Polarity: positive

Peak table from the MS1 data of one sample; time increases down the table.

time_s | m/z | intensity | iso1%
57 | 381.629 | 6.2e1 | -
57 | 448.143 | 5.6e1 | -
57 | 396.015 | 5.0e1 | -
57 | 133.062 | 3.1e1 | -
57 | 799.060 | 6.4e1 | -
57 | 1139.143 | 6.4e1 | -
57 | 775.076 | 2.8e1 | -
58 | 1201.119 | 6.4e1 | -
58 | 454.987 | 6.3e1 | -
58 | 553.021 | 5.1e1 | -
58 | 1239.083 | 4.5e1 | -
58 | 837.076 | 4.2e1 | -
58 | 314.961 | 2.4e1 | -
58 | 531.036 | 2.2e1 | -
59 | 499.086 | 4.6e1 | -
59 | 518.968 | 3.6e1 | -
59 | 227.011 | 6.0e1 | -
59 | 169.011 | 5.2e1 | -
59 | 758.936 | 2.8e1 | -
59 | 138.059 | 2.8e1 | -
59 | 1141.116 | 1.9e1 | -
60 | 244.983 | 5.9e1 | -
60 | 585.068 | 4.7e1 | -
60 | 965.067 | 2.5e1 | -
60 | 305.120 | 2.3e1 | -
61 | 565.037 | 2.6e1 | -
61 | 805.131 | 2.3e1 | -
61 | 501.000 | 2.3e1 | -
61 | 113.030 | 2.1e1 | -
61 | 174.895 | 2.1e1 | -
61 | 797.057 | 4.4e1 | -
61 | 298.978 | 1.7e1 | -
62 | 396.011 | 3.6e1 | -
62 | 837.047 | 2.4e1 | -
62 | 433.003 | 2.0e1 | -
62 | 776.058 | 3.5e1 | -
62 | 463.036 | 2.9e1 | -
62 | 576.069 | 2.6e1 | -
63 | 275.991 | 3.3e1 | -
63 | 325.095 | 1.9e1 | -
63 | 397.023 | 1.8e1 | -
63 | 739.104 | 2.3e1 | -
64 | 264.007 | 2.1e1 | -
65 | 157.011 | 2.3e1 | -
65 | 261.033 | 3.5e1 | -
65 | 145.051 | 1.7e1 | -
65 | 324.006 | 1.6e1 | -
65 | 305.123 | 1.5e1 | -
66 | 265.005 | 1.9e1 | -
67 | 105.115 | 1.4e1 | -
68 | 277.018 | 5.7e1 | -
68 | 396.015 | 4.1e1 | -
68 | 205.947 | 2.6e1 | -
68 | 113.970 | 1.8e1 | -
68 | 322.953 | 3.3e1 | -
68 | 141.962 | 1.4e1 | -
70 | 384.060 | 1.7e1 | -
71 | 139.037 | 2.2e1 | -
71 | 189.032 | 1.4e1 | -
72 | 543.095 | 6.4e1 | -
73 | 113.967 | 1.9e1 | -
74 | 325.024 | 5.7e1 | -
74 | 147.081 | 3.1e1 | -
74 | 157.014 | 2.2e1 | -
75 | 141.964 | 2.3e1 | -
75 | 130.973 | 1.6e1 | -
76 | 128.952 | 2.0e1 | -
76 | 150.059 | 1.4e1 | -
76 | 115.040 | 1.4e1 | -
77 | 382.059 | 7.6e1 | -
77 | 157.011 | 2.6e1 | -
78 | 514.101 | 4.5e1 | -
78 | 174.076 | 3.9e1 | -
78 | 101.028 | 2.1e1 | -
78 | 397.024 | 2.0e1 | -
79 | 152.056 | 5.7e1 | -
79 | 543.083 | 4.5e1 | -
79 | 356.135 | 2.4e1 | -
79 | 128.958 | 1.9e1 | -
79 | 276.111 | 1.8e1 | -
79 | 115.047 | 1.8e1 | -
80 | 130.090 | 6.9e1 | -
80 | 308.078 | 4.7e1 | -
80 | 124.043 | 3.1e1 | -
80 | 452.969 | 1.8e1 | -
80 | 242.554 | 1.6e1 | -
81 | 123.046 | 3.8e1 | -
81 | 451.969 | 2.6e1 | -
81 | 113.972 | 1.7e1 | -
81 | 409.007 | 1.7e1 | -
82 | 230.986 | 4.8e1 | -
82 | 393.966 | 4.7e1 | -
82 | 438.959 | 4.6e1 | -
82 | 147.036 | 1.6e1 | -
82 | 157.013 | 3.2e1 | -
82 | 215.011 | 2.8e1 | -
82 | 141.960 | 2.0e1 | -
83 | 158.963 | 1.4e1 | -
83 | 263.009 | 5.2e1 | -
84 | 246.974 | 2.8e1 | -
